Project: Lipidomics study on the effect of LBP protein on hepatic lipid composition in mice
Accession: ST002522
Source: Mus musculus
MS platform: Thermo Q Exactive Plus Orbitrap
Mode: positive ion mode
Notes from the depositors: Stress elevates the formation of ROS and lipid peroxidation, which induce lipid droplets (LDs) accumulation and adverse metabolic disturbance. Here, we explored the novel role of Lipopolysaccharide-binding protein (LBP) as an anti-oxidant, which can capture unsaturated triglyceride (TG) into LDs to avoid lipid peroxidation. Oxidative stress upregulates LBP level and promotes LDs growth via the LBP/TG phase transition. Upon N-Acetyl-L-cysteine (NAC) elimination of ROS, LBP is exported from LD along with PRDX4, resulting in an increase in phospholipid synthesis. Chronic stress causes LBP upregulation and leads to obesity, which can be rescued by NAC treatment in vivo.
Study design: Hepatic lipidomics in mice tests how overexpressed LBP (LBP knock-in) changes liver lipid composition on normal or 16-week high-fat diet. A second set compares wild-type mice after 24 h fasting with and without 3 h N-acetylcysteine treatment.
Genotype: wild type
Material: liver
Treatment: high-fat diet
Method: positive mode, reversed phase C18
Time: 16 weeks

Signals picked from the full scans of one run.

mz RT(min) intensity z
230.694 16.57 8.6e5 -
230.945 16.57 5.2e5 -
936.804 16.57 3.9e5 -
979.774 16.57 3.1e5 1
369.353 16.57 2.9e5 -
981.871 16.57 2.7e5 -
280.264 16.57 2.2e5 -
265.254 16.57 1.5e5 -
275.119 16.57 1.5e5 -
1453.408 16.59 5.6e5 -
1467.420 16.59 4.1e5 1
271.191 16.59 2.0e5 -
345.265 16.59 1.4e5 -
782.726 16.62 4.0e5 -
280.098 16.62 2.6e5 -
311.127 16.62 1.8e5 -
220.935 16.62 1.4e5 -
345.899 16.62 1.2e5 -
839.714 16.64 8.9e5 1
808.743 16.64 4.8e5 1
380.215 16.64 2.0e5 -
413.268 16.64 1.9e5 -
419.317 16.64 1.9e5 -
216.924 16.64 1.6e5 -
304.895 16.64 1.4e5 -
279.196 16.64 1.2e5 -
271.155 16.64 8.9e4 -
764.577 16.66 6.6e5 -
971.747 16.66 3.6e5 -
965.832 16.66 3.0e5 -
1034.916 16.66 2.3e5 1
317.146 16.66 1.9e5 -
366.200 16.66 1.8e5 -
432.282 16.66 1.7e5 -
584.476 16.66 1.6e5 -
540.449 16.66 1.6e5 -
325.202 16.66 1.2e5 -
987.718 16.68 1.9e5 -
344.281 16.68 1.6e5 -
277.911 16.68 1.5e5 -
532.423 16.68 1.3e5 -
232.117 16.68 1.2e5 -
267.160 16.68 1.1e5 -
358.260 16.68 1.1e5 -
343.155 16.68 9.4e4 -
1008.900 16.71 1.4e6 1
994.885 16.71 1.3e6 1
224.694 16.71 9.8e5 -
940.833 16.71 7.0e5 -
224.944 16.71 6.3e5 -
1786.507 16.71 6.3e5 -
224.701 16.71 6.1e5 -
961.703 16.71 4.9e5 1
224.951 16.71 4.0e5 -
997.750 16.71 3.5e5 -
231.448 16.71 3.3e5 -
225.932 16.71 3.1e5 -
988.722 16.71 2.9e5 1
488.397 16.71 2.9e5 -
231.205 16.71 2.8e5 -
225.939 16.71 2.1e5 -
613.563 16.71 2.1e5 -
237.222 16.71 2.1e5 -
232.436 16.71 1.7e5 -
973.750 16.71 1.5e5 -
338.343 16.71 1.2e5 -
232.443 16.71 1.1e5 -
415.213 16.71 8.5e4 -
937.810 16.73 3.4e5 -
283.192 16.73 2.7e5 -
1003.848 16.73 2.5e5 -
1020.901 16.73 2.4e5 -
917.760 16.73 2.1e5 -
1002.845 16.73 2.1e5 -
281.212 16.73 2.0e5 -
751.565 16.73 2.0e5 -
325.239 16.73 2.0e5 -
217.196 16.73 1.6e5 -
207.139 16.73 1.6e5 -
243.020 16.73 1.5e5 -
329.325 16.73 1.5e5 -
388.255 16.73 1.4e5 -
316.286 16.73 1.3e5 -
344.229 16.73 1.3e5 -
239.201 16.73 1.3e5 -
982.796 16.75 4.2e5 -
392.289 16.75 1.9e5 -
223.134 16.75 1.6e5 -
976.836 16.77 1.6e6 1
817.672 16.77 1.1e6 -
908.864 16.77 5.7e5 -
245.140 16.77 3.9e5 -
603.537 16.79 1.7e6 -
301.548 16.79 1.3e6 -
212.447 16.79 9.4e5 -
293.212 16.79 6.6e5 -
939.823 16.79 5.7e5 -
212.196 16.81 1.4e6 -
922.736 16.81 1.4e6 -
225.205 16.81 1.3e6 -
225.455 16.81 1.2e6 -
219.933 16.81 1.0e6 -
328.322 16.81 9.4e5 -
957.872 16.81 7.2e5 -
518.407 16.81 6.2e5 -
220.184 16.81 4.7e5 -
314.270 16.81 4.7e5 -
663.456 16.84 9.5e5 -
948.738 16.84 6.6e5 -
438.380 16.84 6.3e5 -
279.160 16.84 6.3e5 -
229.145 16.84 6.2e5 -
215.129 16.84 5.0e5 -
271.228 16.84 5.0e5 -
424.366 16.84 4.5e5 -
280.236 16.84 4.3e5 -
587.474 16.84 4.3e5 -
912.805 16.86 1.1e6 -
384.336 16.86 1.1e6 -
937.702 16.86 8.0e5 -
274.275 16.86 6.8e5 -
311.223 16.86 5.9e5 -
938.819 16.86 5.3e5 -
217.108 16.86 5.1e5 -
313.238 16.88 4.6e5 -
1576.432 16.90 1.0e6 -
299.259 16.90 4.7e5 -
227.129 16.90 2.9e5 -
820.742 16.90 2.6e5 -
818.676 16.90 2.6e5 -
774.882 16.92 7.0e5 -
365.107 16.92 3.9e5 -
750.562 16.92 3.0e5 1
482.407 16.92 2.8e5 -
233.191 16.92 2.2e5 -
298.247 16.92 2.1e5 -
257.176 16.92 1.8e5 -
419.317 16.92 1.8e5 -
328.249 16.92 1.6e5 -
299.223 16.92 1.6e5 -
516.392 16.92 1.5e5 -
281.176 16.92 1.5e5 -
383.318 16.92 1.4e5 -
239.226 16.92 1.3e5 -
249.222 16.92 1.3e5 -
237.150 16.92 9.7e4 -
947.743 16.94 1.4e6 1
1010.916 16.94 1.2e6 1
996.900 16.94 1.2e6 1
980.863 16.94 8.8e5 1
883.717 16.94 6.4e5 -
982.880 16.94 5.4e5 1
231.701 16.94 3.9e5 -
537.490 16.94 3.7e5 -
354.338 16.94 3.1e5 -
1036.932 16.94 2.9e5 -
231.952 16.94 2.7e5 -
269.249 16.94 2.3e5 -
249.186 16.94 2.1e5 -
613.186 16.94 2.0e5 -
989.735 16.94 2.0e5 -
231.959 16.94 1.7e5 -
307.191 16.94 1.5e5 -
516.428 16.94 1.5e5 -
232.941 16.94 1.4e5 -
1023.918 16.94 1.4e5 -
401.343 16.94 1.4e5 -
357.301 16.94 1.3e5 -
237.084 16.94 1.3e5 -
227.201 16.94 1.2e5 -
916.835 16.97 1.7e6 -
914.820 16.97 1.6e6 1
919.776 16.97 6.8e5 1
611.188 16.97 6.1e5 -
909.734 16.97 5.0e5 1
831.687 16.97 2.9e5 -
460.365 16.97 1.5e5 -
399.327 16.97 1.5e5 -
329.325 16.97 1.5e5 -
341.270 16.97 1.3e5 -
922.788 16.97 1.2e5 -
381.317 16.97 1.1e5 -
978.852 16.99 1.1e6 1
983.808 16.99 4.6e5 1
369.353 16.99 4.6e5 -
295.958 16.99 2.5e5 -
309.243 16.99 2.4e5 -
311.127 16.99 2.3e5 -
277.911 16.99 1.7e5 -
275.119 16.99 1.6e5 -
304.895 16.99 1.4e5 -
270.244 16.99 1.1e5 -
885.790 17.01 5.6e5 -
764.578 17.01 3.6e5 -
226.952 17.01 3.0e5 -
413.268 17.01 1.9e5 -
1006.880 17.01 1.7e5 -
687.204 17.01 1.7e5 -
267.233 17.01 1.4e5 -
391.286 17.03 7.7e5 -
282.280 17.03 5.9e5 -
237.222 17.03 2.0e5 -
570.460 17.03 2.0e5 -
358.369 17.03 1.9e5 -
243.124 17.03 1.9e5 -
237.186 17.03 1.8e5 -
228.106 17.06 9.2e5 -
225.952 17.07 1.7e6 -
871.720 17.09 1.7e6 -
225.959 17.09 1.7e6 -
269.212 17.09 1.6e6 -
327.254 17.09 1.2e6 -
824.329 17.09 9.6e5 -
824.351 17.11 1.7e6 -
300.145 17.13 1.0e6 -
980.869 17.17 8.3e5 1
836.773 17.19 8.6e5 -
281.248 17.19 3.9e5 -
960.811 17.19 3.8e5 -
283.191 17.19 2.5e5 -
801.697 17.22 1.3e6 -
1646.528 17.22 9.2e5 -
1702.512 17.22 7.2e5 1
921.792 17.22 5.7e5 1
628.555 17.22 4.7e5 -
354.338 17.22 4.4e5 -
591.537 17.22 4.3e5 -
815.713 17.22 4.3e5 -
293.212 17.22 3.8e5 -
944.866 17.22 3.6e5 -
314.269 17.22 2.6e5 -
570.460 17.22 2.5e5 -
296.231 17.22 2.5e5 -
288.254 17.22 2.2e5 -
243.160 17.22 2.0e5 -
859.718 17.24 1.5e6 1
1676.496 17.24 1.2e6 1
209.694 17.24 9.8e5 -
209.700 17.24 6.7e5 -
209.944 17.24 6.0e5 -
518.407 17.24 5.4e5 -
216.198 17.24 3.3e5 -
502.412 17.24 3.1e5 -
943.850 17.24 2.8e5 -
546.403 17.24 2.8e5 -
249.186 17.26 2.3e5 -
612.559 17.28 6.0e5 -
267.196 17.28 4.5e5 -
256.264 17.28 4.4e5 -
229.144 17.28 4.3e5 -
285.243 17.28 2.3e5 -
915.708 17.28 2.3e5 -
243.020 17.28 1.9e5 -
212.694 17.30 1.5e6 -
1658.533 17.30 1.4e6 -
1639.478 17.30 1.2e6 -
872.722 17.30 8.3e5 -
686.205 17.30 2.9e5 -
896.859 17.32 1.8e6 -
206.447 17.32 1.3e6 -
384.336 17.32 1.2e6 -
280.098 17.46 4.0e5 -
874.788 17.48 1.5e6 -
848.774 17.48 1.4e6 -
216.708 17.48 9.5e5 -
925.747 17.48 8.9e5 -
391.286 17.48 7.9e5 -
823.762 17.48 6.6e5 -
277.217 17.48 5.2e5 -
297.243 17.50 9.9e5 -
518.407 17.50 5.8e5 -
663.457 17.50 5.0e5 -
271.228 17.50 4.5e5 -
256.264 17.52 6.8e5 -
229.144 17.52 5.4e5 -
214.437 17.52 3.9e5 -
355.285 17.55 5.9e5 -
286.239 17.55 5.7e5 -
226.716 17.58 1.8e6 -
300.146 17.58 1.0e6 -
220.958 17.60 1.7e6 -
220.964 17.60 9.3e5 -
282.280 17.62 9.3e5 -
274.275 17.64 1.0e6 -
1722.569 17.66 1.5e6 -
279.094 17.66 1.3e6 -
593.553 17.70 1.5e6 -
1763.611 17.70 1.5e6 -
954.781 17.70 6.8e5 -
229.144 17.70 6.2e5 -
223.709 17.70 6.1e5 -
221.445 17.70 4.7e5 -
482.407 17.70 4.2e5 -
280.098 17.72 3.9e5 -
1747.577 17.74 5.7e5 -
961.903 17.77 1.3e6 -
342.310 17.77 3.6e5 -
1776.620 17.78 1.7e6 1
960.899 17.78 1.3e6 -
939.842 17.78 9.6e5 -
798.747 17.78 5.5e5 -
949.897 17.80 1.4e6 -
1012.915 17.80 8.4e5 -
635.601 17.80 8.3e5 -
981.810 17.80 6.3e5 -
228.452 17.80 3.3e5 -
600.523 17.80 3.3e5 -
392.289 17.80 3.1e5 -
285.243 17.80 3.0e5 -
680.484 17.80 2.6e5 -
307.191 17.80 2.0e5 -
384.336 17.82 1.0e6 -
663.457 17.82 6.6e5 -
269.248 17.82 4.9e5 -
354.338 17.82 4.1e5 -
468.391 17.82 3.4e5 -
259.155 17.82 3.0e5 -
419.317 17.82 2.6e5 -
330.301 17.82 2.4e5 -
217.196 17.82 2.3e5 -
971.780 17.84 5.1e5 1
283.228 17.87 2.4e5 -
230.176 17.89 2.1e5 -
474.381 17.89 1.6e5 -
225.186 17.89 1.3e5 -
209.118 17.89 1.2e5 -
880.937 17.91 4.7e5 -
954.783 17.91 2.3e5 -
953.925 17.91 1.7e5 -
220.713 17.91 1.4e5 -
358.260 17.91 1.4e5 -
344.281 17.93 1.9e5 -
460.365 17.93 1.9e5 -
532.387 17.93 1.6e5 -
221.445 17.93 1.1e5 -
989.935 17.95 3.2e5 -
252.205 17.95 1.5e5 -
344.244 17.95 1.4e5 -
287.242 17.95 1.2e5 -
329.326 17.95 1.2e5 -
852.882 17.98 3.8e5 -
309.244 17.98 2.5e5 -
852.681 17.98 2.2e5 -
917.720 17.98 1.8e5 -
331.285 17.98 1.4e5 -
247.170 17.98 1.3e5 -
283.155 17.98 1.2e5 -
214.688 17.98 1.2e5 -
941.855 18.00 1.6e6 1
1006.979 18.00 3.3e5 -
900.753 18.00 3.3e5 -
953.780 18.00 2.1e5 -
241.144 18.00 1.8e5 -
251.238 18.00 1.3e5 -
615.578 18.00 1.2e5 -
640.554 18.00 1.1e5 -
295.958 18.02 2.3e5 -
328.249 18.02 2.1e5 -
327.218 18.02 1.4e5 -
351.255 18.02 1.1e5 -
916.722 18.04 2.6e5 -
243.160 18.04 1.7e5 -
228.233 18.04 1.5e5 -
277.911 18.04 1.3e5 -
560.418 18.04 1.0e5 -
203.092 18.04 8.4e4 -
874.790 18.06 1.5e6 1
903.823 18.06 4.2e5 -
976.931 18.06 2.6e5 1
901.809 18.06 2.1e5 -
960.900 18.06 1.9e5 -
572.491 18.06 1.7e5 -
899.800 18.06 1.6e5 -
295.264 18.06 1.5e5 -
302.142 18.06 1.4e5 -
946.883 18.06 1.3e5 -
1686.564 18.06 1.2e5 -
383.347 18.06 1.0e5 -
360.276 18.06 9.4e4 -
201.113 18.08 1.5e5 -
300.263 18.08 1.4e5 -
546.439 18.08 1.1e5 -
399.327 18.11 2.4e5 -
1637.472 18.11 1.5e5 -
584.527 18.11 1.2e5 -
990.948 18.13 8.9e5 1
235.170 18.13 2.0e5 -
824.865 18.13 1.8e5 -
323.223 18.13 1.5e5 -
299.259 18.15 5.4e5 -
269.176 18.15 2.1e5 -
271.191 18.15 1.9e5 -
264.241 18.15 1.5e5 -
313.202 18.15 1.4e5 -
239.202 18.15 1.3e5 -
316.249 18.15 1.3e5 -
447.349 18.15 1.2e5 -
225.150 18.15 1.1e5 -
285.171 18.15 9.3e4 -
219.175 18.15 9.1e4 -
